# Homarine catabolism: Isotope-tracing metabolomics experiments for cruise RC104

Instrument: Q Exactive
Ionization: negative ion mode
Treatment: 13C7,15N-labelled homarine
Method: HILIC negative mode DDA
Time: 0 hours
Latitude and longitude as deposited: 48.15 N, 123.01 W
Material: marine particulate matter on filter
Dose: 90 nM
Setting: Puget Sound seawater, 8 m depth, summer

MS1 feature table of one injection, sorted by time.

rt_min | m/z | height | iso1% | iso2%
1.17 | 61.115 | 8.1e4 | - | -
1.17 | 115.006 | 1.2e4 | - | -
1.17 | 61.009 | 1.2e4 | - | -
1.19 | 132.019 | 1.8e4 | - | -
1.21 | 157.010 | 1.4e4 | - | -
1.23 | 144.974 | 5.9e4 | - | -
1.25 | 122.035 | 7.6e4 | - | -
1.25 | 148.051 | 6.8e4 | - | -
1.25 | 66.008 | 5.4e4 | - | -
1.25 | 63.991 | 5.4e4 | - | -
1.25 | 311.168 | 4.6e4 | 22 | -
1.25 | 125.034 | 3.8e4 | - | -
1.25 | 108.019 | 3.7e4 | - | -
1.25 | 135.066 | 3.6e4 | - | -
1.25 | 111.019 | 3.4e4 | - | -
1.25 | 177.077 | 3.2e4 | - | -
1.25 | 149.046 | 3.2e4 | - | -
1.25 | 172.957 | 3.2e4 | - | -
1.25 | 113.034 | 2.8e4 | - | -
1.25 | 98.035 | 2.1e4 | - | -
1.25 | 84.019 | 2.0e4 | - | -
1.25 | 161.046 | 1.8e4 | - | -
1.25 | 87.007 | 1.6e4 | - | -
1.28 | 297.153 | 3.3e4 | - | -
1.28 | 165.077 | 1.6e4 | - | -
1.28 | 160.014 | 1.2e4 | - | -
1.30 | 265.148 | 3.3e4 | - | -
1.30 | 429.072 | 2.0e4 | - | -
1.30 | 401.027 | 1.6e4 | - | -
1.32 | 365.060 | 3.1e4 | - | -
1.32 | 362.969 | 1.8e4 | - | -
1.32 | 298.943 | 1.3e4 | - | -
1.35 | 315.063 | 3.0e4 | - | -
1.37 | 96.959 | 6.7e4 | - | -
1.37 | 351.044 | 5.9e4 | - | -
1.37 | 61.017 | 4.7e4 | - | -
1.37 | 212.018 | 3.3e4 | - | -
1.39 | 301.048 | 6.3e4 | - | -
1.39 | 124.000 | 1.6e4 | - | -
1.41 | 287.032 | 3.1e4 | - | -
1.41 | 247.170 | 2.2e4 | - | -
1.41 | 228.069 | 1.7e4 | - | -
1.43 | 237.035 | 6.0e4 | - | -
1.43 | 195.069 | 1.3e4 | - | -
1.45 | 61.017 | 6.8e4 | - | -
1.45 | 289.181 | 6.2e4 | 27 | -
1.45 | 95.984 | 1.8e4 | - | -
1.45 | 379.076 | 1.5e4 | - | -
1.47 | 145.051 | 6.8e4 | - | -
1.47 | 291.196 | 2.2e4 | - | -
1.47 | 294.179 | 2.1e4 | - | -
1.47 | 173.082 | 1.9e4 | - | -
1.47 | 401.087 | 1.7e4 | - | -
1.47 | 127.050 | 1.5e4 | - | -
1.47 | 135.055 | 1.4e4 | - | -
1.50 | 305.175 | 5.8e4 | - | -
1.50 | 199.169 | 5.4e4 | - | -
1.50 | 305.082 | 1.5e4 | - | -
1.50 | 353.009 | 1.4e4 | - | -
1.50 | 75.993 | 1.3e4 | - | -
1.50 | 198.078 | 1.1e4 | - | -
1.52 | 333.207 | 5.6e4 | 27 | -
1.52 | 162.981 | 2.6e4 | - | -
1.52 | 125.898 | 1.2e4 | - | -
1.55 | 377.233 | 2.9e4 | - | -
1.55 | 265.181 | 2.7e4 | - | -
1.55 | 281.175 | 2.1e4 | - | -
1.55 | 331.191 | 1.9e4 | - | -
1.55 | 269.212 | 1.5e4 | - | -
1.55 | 187.133 | 1.3e4 | - | -
1.55 | 211.066 | 1.2e4 | - | -
1.55 | 345.170 | 1.2e4 | - | -
1.57 | 211.279 | 5.0e4 | - | -
1.57 | 212.874 | 4.9e4 | - | -
1.57 | 225.112 | 3.2e4 | - | -
1.57 | 347.186 | 2.5e4 | - | -
1.57 | 173.005 | 1.9e4 | - | -
1.57 | 288.997 | 1.8e4 | - | -
1.57 | 194.043 | 1.6e4 | - | -
1.57 | 224.023 | 1.5e4 | - | -
1.57 | 185.154 | 1.3e4 | - | -
1.57 | 152.034 | 1.2e4 | - | -
1.59 | 279.160 | 5.1e4 | - | -
1.59 | 173.117 | 5.0e4 | - | -
1.59 | 165.091 | 4.9e4 | - | -
1.59 | 274.048 | 1.7e4 | - | -
1.61 | 307.191 | 3.9e4 | - | -
1.61 | 283.191 | 1.8e4 | - | -
1.61 | 221.081 | 1.8e4 | - | -
1.61 | 449.202 | 1.5e4 | - | -
1.63 | 141.000 | 6.9e4 | - | -
1.63 | 349.202 | 4.7e4 | 39 | -
1.63 | 212.017 | 3.9e4 | - | -
1.63 | 365.196 | 3.2e4 | - | -
1.63 | 199.097 | 2.9e4 | - | -
1.63 | 264.168 | 2.2e4 | - | -
1.63 | 459.187 | 2.0e4 | - | -
1.63 | 149.008 | 1.7e4 | - | -
1.63 | 61.003 | 1.2e4 | - | -
1.63 | 375.217 | 1.2e4 | - | -
1.65 | 277.144 | 2.5e4 | - | -
1.65 | 239.092 | 1.8e4 | - | -
1.65 | 306.179 | 1.5e4 | - | -
1.65 | 505.228 | 1.4e4 | - | -
1.65 | 132.867 | 1.4e4 | - | -
1.65 | 267.124 | 1.3e4 | - | -
1.68 | 352.221 | 2.2e4 | - | -
1.68 | 173.022 | 1.9e4 | - | -
1.68 | 280.163 | 1.3e4 | - | -
1.68 | 87.007 | 1.2e4 | - | -
1.70 | 207.102 | 2.9e4 | - | -
1.70 | 371.134 | 2.0e4 | - | -
1.70 | 321.170 | 1.9e4 | - | -
1.70 | 363.181 | 1.7e4 | - | -
1.70 | 491.213 | 1.2e4 | - | -
1.70 | 474.285 | 1.2e4 | - | -
1.75 | 223.133 | 3.6e4 | - | -
1.75 | 179.034 | 2.5e4 | - | -
1.75 | 187.060 | 1.9e4 | - | -
1.75 | 505.192 | 1.9e4 | - | -
1.75 | 212.025 | 1.7e4 | - | -
1.75 | 74.023 | 1.5e4 | - | -
1.75 | 195.102 | 1.2e4 | - | -
1.77 | 185.117 | 2.3e4 | - | -
1.77 | 61.005 | 1.6e4 | - | -
1.77 | 135.035 | 1.4e4 | - | -
1.77 | 151.075 | 1.4e4 | - | -
1.77 | 506.195 | 1.3e4 | - | -
1.77 | 223.097 | 1.2e4 | - | -
1.79 | 61.017 | 8.1e4 | - | -
1.79 | 211.279 | 4.6e4 | - | -
1.79 | 212.874 | 4.6e4 | - | -
1.79 | 159.006 | 2.3e4 | - | -
1.79 | 177.091 | 2.1e4 | - | -
1.79 | 179.070 | 1.7e4 | - | -
1.79 | 289.129 | 1.6e4 | - | -
1.79 | 108.019 | 1.6e4 | - | -
1.79 | 153.022 | 1.5e4 | - | -
1.79 | 188.092 | 1.4e4 | - | -
1.82 | 197.081 | 8.0e4 | - | -
1.82 | 139.075 | 2.8e4 | - | -
1.82 | 277.155 | 2.6e4 | - | -
1.82 | 375.165 | 1.8e4 | - | -
1.82 | 159.084 | 1.5e4 | - | -
1.82 | 337.165 | 1.2e4 | - | -
1.82 | 196.170 | 1.1e4 | - | -
1.82 | 90.008 | 1.1e4 | - | -
1.83 | 145.051 | 5.4e4 | - | -
1.83 | 147.084 | 3.3e4 | - | -
1.83 | 110.043 | 1.4e4 | - | -
1.86 | 323.186 | 4.6e4 | - | -
1.86 | 172.062 | 1.5e4 | - | -
1.86 | 201.112 | 1.4e4 | - | -
1.86 | 146.035 | 1.3e4 | - | -
1.88 | 242.176 | 6.9e4 | - | -
1.88 | 221.154 | 6.0e4 | - | -
1.88 | 185.027 | 5.9e4 | - | -
1.88 | 243.171 | 5.2e4 | - | -
1.88 | 325.202 | 3.8e4 | - | -
1.88 | 153.091 | 2.7e4 | - | -
1.88 | 212.236 | 2.5e4 | - | -
1.88 | 225.007 | 2.1e4 | - | -
1.88 | 393.228 | 1.6e4 | - | -
1.88 | 201.149 | 1.3e4 | - | -
1.90 | 329.124 | 3.7e4 | - | -
1.90 | 137.060 | 3.2e4 | - | -
1.90 | 209.118 | 2.9e4 | - | -
1.90 | 112.984 | 2.7e4 | - | -
1.90 | 212.025 | 1.8e4 | - | -
1.90 | 295.155 | 1.7e4 | - | -
1.90 | 293.139 | 1.2e4 | - | -
1.90 | 212.124 | 1.2e4 | - | -
1.92 | 145.051 | 5.8e4 | - | -
1.92 | 145.086 | 3.5e4 | - | -
1.92 | 61.998 | 3.2e4 | - | -
1.92 | 199.133 | 2.0e4 | - | -
1.92 | 117.091 | 1.5e4 | - | -
1.92 | 239.128 | 1.3e4 | - | -
1.95 | 213.160 | 2.2e4 | - | -
1.95 | 212.123 | 1.8e4 | - | -
1.95 | 272.018 | 1.2e4 | - | -
1.95 | 188.092 | 1.2e4 | - | -
1.97 | 225.076 | 1.9e4 | - | -
1.97 | 172.105 | 1.5e4 | - | -
1.97 | 241.107 | 1.3e4 | - | -
2.00 | 227.092 | 5.8e4 | - | -
2.00 | 273.098 | 1.9e4 | - | -
2.00 | 261.127 | 1.7e4 | - | -
2.00 | 61.008 | 1.6e4 | - | -
2.00 | 115.005 | 1.3e4 | - | -
2.00 | 156.995 | 1.3e4 | - | -
2.00 | 130.094 | 1.3e4 | - | -
2.00 | 99.044 | 1.3e4 | - | -
2.02 | 163.075 | 2.0e4 | - | -
2.02 | 173.082 | 1.8e4 | - | -
2.02 | 263.140 | 1.7e4 | - | -
2.02 | 111.044 | 1.5e4 | - | -
2.02 | 63.991 | 1.4e4 | - | -
2.04 | 171.102 | 7.3e4 | - | -
2.04 | 61.017 | 4.6e4 | - | -
